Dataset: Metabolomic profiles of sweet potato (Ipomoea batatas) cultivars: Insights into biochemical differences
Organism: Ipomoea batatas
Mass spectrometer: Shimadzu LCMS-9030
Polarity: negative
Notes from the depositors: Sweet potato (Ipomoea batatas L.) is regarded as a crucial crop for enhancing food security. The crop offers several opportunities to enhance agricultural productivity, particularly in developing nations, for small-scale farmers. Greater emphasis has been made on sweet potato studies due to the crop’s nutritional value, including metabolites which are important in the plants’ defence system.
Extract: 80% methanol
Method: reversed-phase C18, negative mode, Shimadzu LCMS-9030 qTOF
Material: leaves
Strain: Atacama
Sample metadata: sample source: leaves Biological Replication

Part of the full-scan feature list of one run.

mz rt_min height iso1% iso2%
262.930 0.52 7.4e3 29 62
427.920 0.52 1.3e4 - -
360.942 0.52 6.3e3 36 21
514.903 0.52 5.4e3 50 60
386.939 0.52 4.8e4 - -
388.937 0.52 2.6e4 33 19
387.940 0.52 2.2e4 - -
472.924 0.52 2.2e4 - -
474.923 0.52 1.8e4 43 29
428.918 0.52 1.4e4 43 24
473.925 0.52 1.3e4 - -
358.944 0.52 1.3e4 - -
500.920 0.52 8.8e3 - -
502.918 0.52 7.2e3 39 44
501.920 0.52 5.8e3 - -
540.902 0.52 5.1e3 - -
426.920 0.53 2.0e4 - -
359.945 0.53 6.1e3 - -
512.904 0.53 5.9e3 - -
556.881 0.53 9.3e3 52 66
272.958 0.54 1.2e5 - -
274.957 0.54 4.2e4 19 10
273.960 0.54 4.0e4 - -
244.963 0.54 2.9e4 29 35
442.906 0.54 7.8e3 - -
444.904 0.54 5.5e3 39 -
554.862 0.54 1.1e4 43 91
424.907 0.55 6.3e3 30 -
114.988 0.55 5.2e3 - -
158.978 0.55 3.4e4 17 16
440.881 0.55 2.6e4 38 58
524.843 0.55 8.2e3 40 61
242.939 0.55 1.6e4 18 23
608.804 0.55 6.0e3 45 97
394.888 0.55 6.0e3 21 -
226.965 0.55 5.6e3 22 20
371.046 0.55 5.1e3 17 -
410.862 0.56 1.7e4 18 37
326.901 0.56 1.5e4 17 30
296.882 0.56 5.2e3 - -
128.959 0.57 9.1e3 4 12
179.056 0.59 2.8e4 8 -
225.061 0.59 1.5e4 11 -
275.017 0.59 6.1e3 - -
387.114 0.59 2.4e4 16 6
215.032 0.59 1.2e4 9 37
341.109 0.59 9.9e3 15 8
461.151 0.59 7.9e3 18 -
371.119 0.59 3.1e4 16 5
292.007 0.59 1.3e4 9 11
421.075 0.60 6.5e4 17 11
405.103 0.60 2.0e4 16 4
395.059 0.60 6.0e3 14 -
451.122 0.60 5.2e3 20 41
437.070 0.60 5.1e3 17 -
379.083 0.60 1.1e4 - -
365.074 0.60 6.0e3 - -
607.209 0.61 1.0e4 28 -
363.033 0.61 5.3e3 - -
383.083 0.61 1.9e4 - -
533.172 0.61 1.5e5 22 6
377.085 0.61 3.5e4 - -
384.123 0.61 2.1e4 29 4
165.040 0.61 1.0e4 - -
191.056 0.62 2.8e5 13 -
404.104 0.62 3.0e4 - -
527.138 0.62 2.1e4 18 -
549.167 0.62 5.6e3 22 15
267.072 0.62 6.5e3 - -
453.104 0.62 5.2e3 - -
383.119 0.62 1.3e5 - -
421.039 0.63 8.0e3 - -
161.045 0.63 5.9e3 - -
435.125 0.63 5.1e3 - -
207.050 0.63 2.4e4 - -
193.061 0.63 7.2e3 - -
378.089 0.63 5.2e3 - -
133.014 0.64 3.4e4 5 2
185.022 0.64 1.7e4 - -
391.105 0.64 1.2e4 - -
115.003 0.65 5.3e3 - -
317.054 0.65 1.3e4 - -
173.009 0.66 1.0e4 - -
458.958 0.67 5.5e3 - -
191.019 0.67 1.8e5 - -
111.008 0.68 2.4e4 - -
192.023 0.68 1.6e4 - -
421.002 0.68 1.0e4 15 16
439.077 0.74 1.5e4 - -
461.151 0.81 5.1e3 22 -
451.056 0.82 7.7e3 - -
391.044 0.89 5.1e3 - -
301.056 1.67 7.7e3 - -
353.088 1.80 2.8e5 - -
453.012 1.80 5.2e3 - -
354.091 1.81 5.0e4 - -
729.165 1.81 9.6e3 - -
375.070 1.82 2.4e4 - -
355.093 1.83 1.0e4 - -
376.073 1.86 5.2e3 - -
707.183 1.86 1.4e4 38 -
365.017 1.90 9.6e3 - -
311.077 2.07 5.9e3 - -
369.083 2.09 2.2e4 - -
341.088 2.09 1.2e4 - -
137.024 2.11 8.1e3 - -
365.013 2.11 6.6e3 - -
285.044 2.41 8.1e3 - -
375.070 2.93 1.7e4 - -
723.178 2.96 8.2e3 - -
421.075 2.98 1.3e4 - -
745.142 3.01 5.9e3 39 -
191.016 3.09 6.5e3 - -
453.013 3.10 1.4e4 - -
353.016 3.10 6.0e3 - -
471.024 3.14 8.3e3 - -
353.016 3.21 6.0e3 - -
586.042 3.25 7.7e3 - -
353.007 3.26 7.0e3 - -
179.035 3.27 1.9e5 - -
359.077 3.27 6.8e3 - -
135.045 3.29 3.8e4 - -
180.038 3.31 2.5e4 - -
761.100 3.31 9.5e3 - -
451.058 3.31 1.4e4 - -
353.018 3.31 1.2e4 - -
353.360 3.32 5.1e3 - -
731.171 3.33 8.3e3 - -
353.528 3.33 7.7e3 - -
353.331 3.34 5.8e3 - -
729.165 3.34 7.2e4 37 -
760.095 3.35 1.4e4 - -
727.173 3.35 5.7e3 - -
191.013 3.35 1.4e4 - -
353.576 3.35 5.2e3 - -
353.088 3.37 6.7e5 34 6
191.056 3.37 5.7e4 9 2
173.045 3.37 1.6e4 11 -
353.620 3.37 5.2e3 - -
353.508 3.37 7.0e3 32 11
707.184 3.38 6.8e5 55 15
465.017 3.45 1.1e4 25 -
421.076 3.47 9.0e3 20 -
329.091 3.47 6.0e3 - -
341.089 3.49 1.4e4 17 8
369.083 3.50 2.6e4 18 -
626.145 3.50 6.0e3 - -
543.045 3.51 8.5e3 25 -
625.142 3.52 1.9e4 - -
979.237 3.52 8.8e3 53 -
951.242 3.53 7.2e3 45 -
836.184 3.54 1.1e4 - -
659.166 3.54 2.6e4 34 -
931.220 3.54 7.0e3 47 -
633.130 3.55 6.2e3 - -
305.070 3.56 3.4e5 19 9
681.148 3.57 1.2e4 - -
191.013 3.58 9.3e3 - -
663.139 3.59 2.4e4 38 19
711.157 3.59 1.8e4 36 19
335.077 3.59 5.4e3 - -
547.110 3.61 9.2e3 28 -
837.193 3.62 1.2e5 42 22
406.165 3.62 1.2e4 22 9
705.168 3.62 6.1e3 46 -
885.211 3.63 2.2e4 48 -
337.093 3.63 1.4e4 22 -
465.144 3.64 7.5e3 26 -
867.200 3.64 1.7e4 - -
387.166 3.67 1.1e5 20 5
292.083 3.67 1.4e4 - -
869.215 3.68 2.8e4 - -
531.115 3.68 3.5e5 28 17
273.007 3.68 9.6e3 14 -
434.104 3.68 6.2e3 - -
371.078 3.69 2.2e4 - -
771.192 3.69 1.7e4 37 -
870.219 3.69 1.3e4 38 -
553.097 3.70 8.4e3 30 -
369.083 3.70 9.7e3 20 -
341.091 3.71 1.5e4 17 11
371.098 3.71 9.7e3 18 -
643.044 3.71 9.1e3 - -
899.226 3.71 7.6e3 45 -
367.104 3.71 4.3e4 21 4
739.190 3.71 6.3e3 42 -
239.059 3.72 8.1e3 - -
979.236 3.72 7.5e3 50 -
676.146 3.72 2.4e4 - -
993.253 3.72 8.9e3 54 25
307.082 3.72 5.5e3 - -
625.142 3.73 1.8e5 31 8
998.216 3.73 1.5e4 - -
873.220 3.73 1.0e4 47 24
563.141 3.73 6.3e3 - -
661.119 3.73 5.3e3 - -
678.152 3.73 5.2e3 - -
820.189 3.73 1.8e4 - -
999.220 3.74 8.3e3 - -
385.114 3.74 5.6e3 - -
431.193 3.74 1.2e4 20 10
161.082 3.75 6.1e3 - -
547.143 3.75 1.2e4 - -
313.072 3.75 6.8e3 22 -
677.161 3.76 1.5e4 - -
487.125 3.76 1.3e4 32 -
514.113 3.76 1.0e4 49 -
709.142 3.76 8.2e3 41 -
561.126 3.76 7.7e3 39 -
545.130 3.76 5.2e3 34 -
665.164 3.76 6.1e3 38 -
725.173 3.76 5.7e3 - -
678.174 3.76 5.4e3 50 -
433.107 3.76 5.3e3 - -
395.193 3.76 2.0e4 20 4
515.626 3.76 1.0e4 - -
663.137 3.76 8.3e3 30 -
868.204 3.76 8.1e3 - -
403.068 3.77 5.5e3 20 -
498.119 3.77 1.0e4 41 -
821.195 3.78 1.4e4 47 29
755.187 3.78 5.2e3 43 53
763.210 3.78 6.6e3 41 19
537.103 3.78 5.8e3 32 -
493.099 3.78 5.1e3 27 -
857.219 3.78 6.3e3 52 23
873.191 3.79 1.0e4 50 19
515.010 3.79 8.5e3 - -
613.090 3.80 8.6e3 33 -
515.240 3.80 1.2e4 - -
257.056 3.81 8.3e3 - -
191.056 3.83 1.1e4 - -
693.147 3.85 1.1e5 38 -
509.134 3.86 2.2e4 25 14
557.061 3.86 1.1e4 26 14
887.206 3.86 2.2e4 52 18
441.124 3.86 6.6e3 25 -
380.992 3.86 5.5e4 17 9
753.078 3.86 4.6e4 37 16
627.049 3.86 2.1e4 34 -
301.035 3.86 1.4e4 - -
371.077 3.87 3.2e4 21 -
897.121 3.87 1.6e5 45 20
609.146 3.87 8.6e3 33 12
957.249 3.87 7.8e3 48 24
979.217 3.87 7.8e3 - -
463.089 3.88 2.9e4 23 -
543.046 3.88 5.2e3 30 -
595.077 3.88 1.0e4 29 -
483.007 3.89 6.5e3 26 -
518.130 3.90 1.7e4 20 -
955.235 3.90 1.2e4 55 -
515.652 3.90 7.5e3 - -
515.733 3.90 5.9e3 - -
515.709 3.90 6.6e3 85 -
515.570 3.90 6.0e3 - -
515.121 3.91 7.4e5 54 13
515.486 3.91 5.7e3 - -
515.966 3.91 5.5e3 59 -
515.784 3.91 5.2e3 - -
515.682 3.91 6.8e3 - -
515.761 3.91 6.2e3 - -
353.012 3.91 1.7e4 - -
515.413 3.91 6.3e3 61 -
321.065 3.91 6.2e3 - -
515.860 3.91 5.1e3 - -
515.809 3.92 5.8e3 48 -
837.193 3.92 6.2e3 36 -
607.131 3.93 2.0e4 33 -
965.277 3.94 5.0e3 47 -
515.240 3.95 1.0e4 - -
821.108 3.95 6.4e3 44 22
921.214 3.95 3.8e4 47 21
505.100 3.95 2.0e4 28 9
953.220 3.96 1.2e4 52 -
549.089 3.96 7.8e3 33 -
863.170 3.96 5.7e3 - -
777.172 3.96 5.6e3 41 25
225.023 3.96 5.5e3 12 -
367.107 3.96 5.4e3 - -
627.197 3.96 5.2e3 34 -
304.980 3.97 4.4e4 12 10
550.202 3.97 6.6e3 34 -
721.178 3.97 5.4e3 45 -
691.168 3.97 5.2e3 58 -
405.087 3.98 1.2e5 20 9
649.157 3.98 3.1e4 35 13
323.081 3.98 1.2e4 16 -
193.051 3.98 3.7e5 - -
387.109 3.98 2.5e4 24 -
195.055 3.98 1.4e4 9 -
161.024 3.98 1.2e4 - -
134.004 3.98 7.6e3 - -
364.998 3.98 6.0e3 20 -
193.361 3.98 5.8e3 23 -
695.161 3.98 2.3e4 36 12
461.109 3.98 1.3e4 26 -
343.107 3.98 5.4e3 17 -
477.104 3.98 5.2e3 26 -
193.074 3.99 5.2e4 - -
499.125 3.99 4.4e4 - -
549.199 3.99 2.0e4 - -
449.149 3.99 1.7e4 25 -
441.144 3.99 1.3e4 22 -
437.092 3.99 8.3e4 24 14
545.131 3.99 9.3e3 - -
132.994 3.99 5.6e3 - -
194.054 4.00 1.1e5 - -
451.071 4.00 3.3e4 23 14
325.096 4.00 1.9e4 17 -
263.096 4.00 1.4e4 17 -
133.029 4.00 1.3e4 - -
551.120 4.00 9.2e3 34 -
967.200 4.00 8.3e3 53 27
530.139 4.00 6.8e3 - -
193.343 4.00 5.7e3 - -
647.142 4.00 5.1e3 42 -
497.110 4.00 5.0e3 35 -
447.094 4.00 1.3e4 30 -
500.129 4.00 1.2e4 26 -
707.163 4.01 2.3e4 - -
327.088 4.01 1.4e4 25 -
335.035 4.01 8.9e3 19 -
529.136 4.01 2.3e4 - -
503.123 4.01 5.7e3 - -
313.072 4.01 5.6e3 23 -
514.992 4.01 5.6e3 - -
591.136 4.01 7.7e3 37 -
527.051 4.02 3.1e4 27 12
677.152 4.02 2.2e5 37 11
575.141 4.02 5.8e3 32 -
395.008 4.03 7.0e4 19 8
475.071 4.03 5.9e3 - -
911.136 4.03 2.5e4 49 24
483.151 4.03 6.0e3 25 -
513.105 4.04 5.6e3 - -
451.165 4.04 1.9e4 23 -
281.140 4.04 7.5e3 17 -
691.132 4.04 6.0e3 51 -
435.076 4.04 5.8e3 29 -
265.075 4.05 6.5e3 - -
236.979 4.06 7.6e3 22 -
681.220 4.06 5.7e3 44 20
557.061 4.06 1.5e4 - -
473.146 4.06 9.9e3 - -
521.261 4.06 6.9e3 - -
243.987 4.08 2.4e4 22 -
863.209 4.08 2.4e4 46 23
511.219 4.08 1.6e4 34 9
708.166 4.08 9.4e3 - -
705.146 4.08 5.2e3 47 -
347.081 4.09 2.2e5 17 8
419.193 4.09 5.0e3 24 -
709.175 4.10 7.2e3 - -
502.051 4.10 8.6e3 55 -
683.167 4.11 1.5e4 37 -
479.250 4.11 7.0e3 26 -
737.174 4.11 2.1e4 45 16
451.061 4.11 5.5e3 28 -
249.061 4.12 1.2e4 - -
450.056 4.12 1.6e4 43 -
823.268 4.12 1.5e4 44 17
413.146 4.12 9.5e3 28 -
367.140 4.12 6.1e3 24 -
519.188 4.12 8.0e3 - -
680.165 4.12 6.2e3 - -
488.981 4.13 8.7e3 - -
487.162 4.13 7.1e3 29 -
531.151 4.14 1.6e4 28 11
413.219 4.14 7.7e3 24 -
639.177 4.14 7.1e3 43 -
783.219 4.14 7.6e4 40 18
945.251 4.14 1.2e4 55 39
459.224 4.15 1.4e4 - -
369.062 4.15 5.7e3 29 -
267.091 4.15 2.8e5 15 8
349.096 4.16 2.1e4 - -
497.167 4.16 1.2e4 27 10
765.209 4.16 7.9e3 43 -
497.207 4.17 3.8e4 25 -
207.066 4.17 7.4e3 16 -
911.137 4.17 5.2e4 48 24
927.161 4.17 7.9e3 47 29
893.184 4.17 6.7e3 52 28
453.177 4.17 5.2e3 26 -
975.258 4.17 5.1e3 - -
409.024 4.18 8.7e4 20 9
925.151 4.18 9.9e3 - -
603.176 4.19 2.1e4 32 -
595.077 4.19 1.6e4 31 -
945.597 4.19 1.5e4 54 21
397.008 4.19 4.7e4 16 4
314.980 4.19 1.9e4 - -
583.240 4.19 8.6e3 66 -
723.504 4.20 4.2e4 46 12
315.051 4.20 5.3e4 18 -
395.008 4.21 5.1e5 21 -
767.094 4.21 1.5e4 43 17
905.183 4.21 6.7e3 47 -
713.475 4.21 5.8e3 45 43
